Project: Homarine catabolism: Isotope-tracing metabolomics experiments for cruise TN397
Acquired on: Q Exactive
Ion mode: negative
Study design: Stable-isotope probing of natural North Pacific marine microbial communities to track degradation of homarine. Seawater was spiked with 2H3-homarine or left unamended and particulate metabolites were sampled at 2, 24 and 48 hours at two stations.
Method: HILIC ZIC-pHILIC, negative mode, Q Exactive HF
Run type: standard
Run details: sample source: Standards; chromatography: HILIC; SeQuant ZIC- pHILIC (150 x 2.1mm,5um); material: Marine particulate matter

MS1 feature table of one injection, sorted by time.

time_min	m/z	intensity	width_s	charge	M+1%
24.08	192.0410	3.8e4	5	-	-
24.08	152.0346	3.8e4	10	-	-
24.11	150.9587	1.1e5	64	-	-
24.12	164.9389	8.3e4	57	-	-
24.12	75.0188	5.4e4	19	-	-
24.14	94.9920	2.6e5	66	-	-
24.14	127.0391	5.5e4	10	-	-
24.14	151.0142	4.4e4	22	-	-
24.20	165.0664	4.0e4	11	-	-
24.21	119.0241	4.6e5	9	-	-
24.21	118.0037	5.9e4	14	-	-
24.21	117.0033	5.3e4	45	-	-
24.21	162.0779	5.2e4	15	-	-
24.21	100.0223	5.1e4	29	-	-
24.21	104.0343	4.7e4	27	-	-
24.21	109.0226	4.6e4	12	-	-
24.21	108.0081	4.3e4	17	-	-
24.21	164.0653	3.9e4	6	-	-
24.21	157.0612	3.9e4	16	-	-
24.23	102.0186	2.1e5	84	-	-
24.23	106.0160	5.4e4	18	-	-
24.23	151.0254	5.2e4	13	-	-
24.23	135.9818	4.7e4	21	-	-
24.23	210.0520	3.9e4	6	-	-
24.24	91.0210	2.0e5	70	-	-
24.24	102.9877	1.5e5	55	-	-
24.24	103.0390	1.3e5	84	-	-
24.24	94.9632	1.1e5	109	-	-
24.24	82.9599	7.9e4	104	-	-
24.24	223.0836	4.9e4	18	-	-
24.24	107.0115	4.0e4	8	-	-
24.24	125.0459	4.0e4	12	-	-
24.26	112.9846	7.7e4	23	-	-
24.26	156.9424	6.5e4	42	-	-
24.28	168.0773	8.5e4	8	-	-
24.28	207.0522	6.2e4	39	-	-
24.28	146.0545	5.1e4	8	-	-
24.28	139.0616	4.4e4	26	-	-
24.31	176.0823	4.2e4	9	-	-
24.31	106.0156	4.0e4	10	-	-
24.32	99.9880	6.4e4	40	-	-
24.34	136.0144	9.7e4	21	-	-
24.34	124.0395	9.6e4	53	-	-
24.34	152.0346	4.7e4	9	-	-
24.35	90.0186	8.1e4	39	-	-
24.35	140.0345	6.7e4	50	-	-
24.35	115.0059	5.4e4	20	-	-
24.35	103.0291	4.0e4	18	-	-
24.37	158.0464	4.9e4	13	-	-
24.37	227.1019	4.3e4	6	-	-
24.37	208.9496	4.1e4	7	-	-
24.38	149.9620	1.2e5	8	-	-
24.38	95.0604	6.9e4	47	-	-
24.38	130.0501	4.5e4	20	-	-
24.40	61.0012	3.2e5	9	-	-
24.40	61.0089	7.2e4	6	-	-
24.41	61.0363	9.4e4	38	-	-
24.41	112.0224	4.5e4	20	-	-
24.43	213.0731	5.9e4	11	-	-
24.43	139.0616	5.1e4	5	-	-
24.45	61.0045	7.1e4	24	-	-
24.45	197.0678	5.6e4	18	-	-
24.45	109.0227	5.3e4	18	-	-
24.45	185.0464	4.6e4	6	-	-
24.45	120.0275	3.9e4	11	-	-
24.46	112.0269	3.8e4	15	-	-
24.48	152.0458	5.2e5	105	-	-
24.48	114.0187	4.9e5	82	-	-
24.48	123.0191	4.3e5	107	-	-
24.48	98.0349	3.2e5	118	-	-
24.48	115.0139	2.2e5	85	-	-
24.48	178.0617	2.2e5	123	-	-
24.48	126.0187	1.6e5	83	-	-
24.48	162.0303	1.4e5	51	-	-
24.48	203.0572	1.1e5	25	-	-
24.48	141.0661	1.0e5	15	-	-
24.48	122.0238	1.0e5	12	-	-
24.48	100.9982	8.4e4	32	-	-
24.48	221.0680	7.0e4	45	-	-
24.48	80.0131	6.5e4	54	-	-
24.48	220.0838	5.6e4	7	-	-
24.48	118.0037	5.4e4	40	-	-
24.48	207.0523	5.0e4	18	-	-
24.48	157.0612	4.3e4	10	-	-
24.49	141.0297	2.6e5	77	-	-
24.49	68.0243	8.5e4	29	-	-
24.49	106.0160	5.9e4	6	-	-
24.49	144.0195	5.0e4	6	-	-
24.49	84.0210	4.9e4	9	-	-
24.49	162.0779	4.2e4	6	-	-
24.49	147.0193	4.2e4	8	-	-
24.51	89.0233	1.6e5	114	-	-
24.51	191.0935	3.9e4	17	-	-
24.52	83.0321	7.3e4	125	-	-
24.52	135.0668	7.1e4	29	-	-
24.52	117.0296	5.4e4	46	-	-
24.52	123.0079	4.4e4	12	-	-
24.52	124.0030	3.9e4	6	-	-
24.54	100.0394	2.9e5	107	-	-
24.55	84.0080	4.1e5	96	-	-
24.55	84.0192	3.7e5	111	-	-
24.55	111.9880	6.1e4	46	-	-
24.55	130.0137	5.8e4	49	-	-
24.55	80.0005	5.2e4	12	-	-
24.55	208.9496	5.2e4	15	-	-
24.55	106.0157	4.9e4	19	-	-
24.57	96.0193	1.2e5	78	-	-
24.57	103.0139	6.0e4	52	-	-
24.57	192.0775	5.8e4	26	-	-
24.58	139.0505	3.7e5	105	-	-
24.58	219.0887	5.6e4	34	-	-
24.60	130.0501	5.1e4	16	-	-
24.60	123.0668	4.5e4	9	-	-
24.60	127.0391	4.2e4	25	-	-
24.60	142.0502	4.0e4	8	-	-
24.61	87.0189	2.6e5	101	-	-
24.61	126.0381	7.8e4	47	-	-
24.61	214.0809	4.8e4	15	-	-
24.61	145.0247	4.1e4	10	-	-
24.61	120.9714	3.9e4	11	-	-
24.63	61.9982	1.1e5	5	-	-
24.63	96.0274	7.4e4	81	-	-
24.63	120.0275	5.4e4	6	-	-
24.63	97.0114	4.8e4	13	-	-
24.63	146.0546	4.6e4	6	-	-
24.63	117.0547	3.9e4	8	-	-
24.65	143.0454	1.4e5	65	-	-
24.65	118.0136	4.1e4	12	-	-
24.66	105.0448	5.0e5	9	-	-
24.66	85.0032	4.4e5	81	-	-
24.66	87.0077	4.2e5	84	-	-
24.66	87.0270	6.8e4	34	-	-
24.66	198.0783	5.1e4	21	-	-
24.66	115.0059	3.9e4	14	-	-
24.66	141.0491	3.9e4	10	-	-
24.68	72.9920	4.9e5	82	-	-
24.68	76.0029	4.2e5	84	-	-
24.68	150.0301	3.9e5	77	-	-
24.68	104.0244	1.5e5	72	-	-
24.68	149.0542	1.0e5	66	-	-
24.68	154.0251	8.3e4	25	-	-
24.68	142.0403	6.4e4	23	-	-
24.68	143.0705	6.2e4	15	-	-
24.68	206.0681	5.7e4	32	-	-
24.68	197.0678	5.3e4	18	-	-
24.68	82.0162	5.2e4	16	-	-
24.68	108.0213	5.0e4	8	-	-
24.68	199.0621	4.9e4	7	-	-
24.68	143.0355	4.5e4	13	-	-
24.69	108.0274	8.0e4	10	-	-
24.71	101.0346	2.8e5	100	-	-
24.71	69.0163	1.5e5	36	-	-
24.71	96.0557	1.5e5	19	-	-
24.71	123.0384	1.1e5	59	-	-
24.71	169.0613	6.1e4	32	-	-
24.71	153.0411	5.9e4	24	-	-
24.71	218.0682	5.4e4	18	-	-
24.71	156.9425	4.4e4	28	-	-
24.71	157.0248	4.1e4	11	-	-
24.71	151.0143	4.0e4	17	-	-
24.71	203.0935	3.9e4	12	-	-
24.72	115.0755	3.1e5	70	-	-
24.72	170.0566	1.1e5	67	-	-
24.72	167.0569	9.4e4	35	-	-
24.72	122.0432	6.4e4	66	-	-
24.72	100.0223	6.1e4	31	-	-
24.72	117.0033	5.3e4	19	-	-
24.72	135.9818	4.6e4	11	-	-
24.74	61.0363	7.9e4	20	-	-
24.74	112.0268	4.9e4	15	-	-
24.76	61.0271	8.5e4	34	-	-
24.76	135.9442	6.2e4	19	-	-
24.76	131.0454	5.6e4	16	-	-
24.77	138.0301	4.0e5	106	-	-
24.77	128.0344	2.1e5	78	-	-
24.77	168.0409	1.6e5	49	-	-
24.77	153.0663	9.3e4	8	-	-
24.77	90.0186	7.6e4	17	-	-
24.77	192.0411	5.5e4	30	-	-
24.77	77.0134	5.3e4	31	-	-
24.77	125.0540	4.3e4	9	-	-
24.79	164.0459	4.0e5	104	-	-
24.79	127.0504	3.5e5	99	-	-
24.79	179.0570	1.8e5	57	-	-
24.79	89.9798	1.5e5	107	-	-
24.79	112.0142	1.1e5	59	-	-
24.79	223.0835	5.0e4	12	-	-
24.79	101.9822	4.4e4	23	-	-
24.80	94.0288	4.2e5	114	-	-
24.80	115.0503	1.4e5	78	-	-
24.80	93.0277	9.7e4	12	-	-
24.80	142.0250	6.4e4	30	-	-
24.80	80.0131	6.3e4	10	-	-
24.80	185.0464	5.5e4	16	-	-
24.80	128.0093	5.4e4	36	-	-
24.80	220.0840	5.0e4	8	-	-
24.82	209.0679	8.1e4	38	-	-
24.82	165.0300	6.9e4	35	-	-
24.82	166.0252	6.3e4	29	-	-
24.82	93.0003	5.5e4	46	-	-
24.82	208.0727	5.4e4	25	-	-
24.82	83.0127	4.7e4	9	-	-
24.82	157.0247	4.5e4	8	-	-
24.82	207.9532	4.4e4	9	-	-
24.83	117.0182	2.5e5	86	-	-
24.83	157.0612	4.8e4	16	-	-
24.85	82.0400	4.8e5	12	-	-
24.85	84.0207	7.3e4	34	-	-
24.85	198.0518	5.2e4	24	-	-
24.85	147.0193	4.1e4	15	-	-
24.85	136.0395	3.9e4	6	-	-
24.87	102.0550	9.2e4	95	-	-
24.88	166.0616	3.2e5	124	-	-
24.88	129.0297	2.7e5	76	-	-
24.88	100.9846	1.2e5	19	-	-
24.88	106.0161	7.5e4	9	-	-
24.88	125.0712	7.2e4	6	-	-
24.88	222.9299	6.5e4	40	-	-
24.88	171.0406	5.6e4	71	-	-
24.88	207.0522	5.6e4	12	-	-
24.88	195.0522	5.4e4	6	-	-
24.88	71.0239	5.0e4	5	-	-
24.88	130.0501	4.1e4	8	-	-
24.88	228.0892	4.1e4	16	-	-
24.90	114.0187	5.3e5	17	-	-
24.90	140.0457	5.1e5	93	-	-
24.90	100.0030	3.5e5	80	-	-
24.90	110.0238	3.2e5	98	-	-
24.90	118.0401	2.9e5	12	-	-
24.90	112.0394	2.8e5	78	-	-
24.90	97.0033	2.2e5	91	-	-
24.90	154.0615	2.2e5	78	-	-
24.90	88.0029	2.2e5	88	-	-
24.90	151.0506	2.1e5	117	-	-
24.90	155.0455	2.0e5	52	-	-
24.90	85.0396	1.9e5	67	-	-
24.90	135.0192	1.9e5	105	-	-
24.90	153.0298	1.7e5	83	-	-
24.90	182.0567	1.6e5	60	-	-
24.90	109.0033	1.4e5	34	-	-
24.90	165.0411	1.4e5	43	-	-
24.90	156.0408	1.2e5	64	-	-
24.90	134.9602	1.1e5	10	-	-
24.90	194.0568	1.0e5	47	-	-
24.90	128.0456	7.8e4	59	-	-
24.90	142.0614	6.4e4	58	-	-
24.90	151.0254	5.8e4	34	-	-
24.90	176.0574	5.8e4	17	-	-
24.90	148.0145	5.6e4	13	-	-
24.90	66.0166	5.3e4	25	-	-
24.90	132.0294	5.1e4	6	-	-
24.90	159.0405	4.4e4	6	-	-
24.91	91.0390	8.2e4	26	-	-
24.91	200.0575	6.0e4	5	-	-
24.91	144.0196	4.9e4	14	-	-
24.91	174.0303	3.8e4	15	-	-
24.93	143.0355	5.2e4	4	-	-
24.94	120.0194	2.8e5	49	-	-
24.94	61.0358	1.0e5	4	-	-
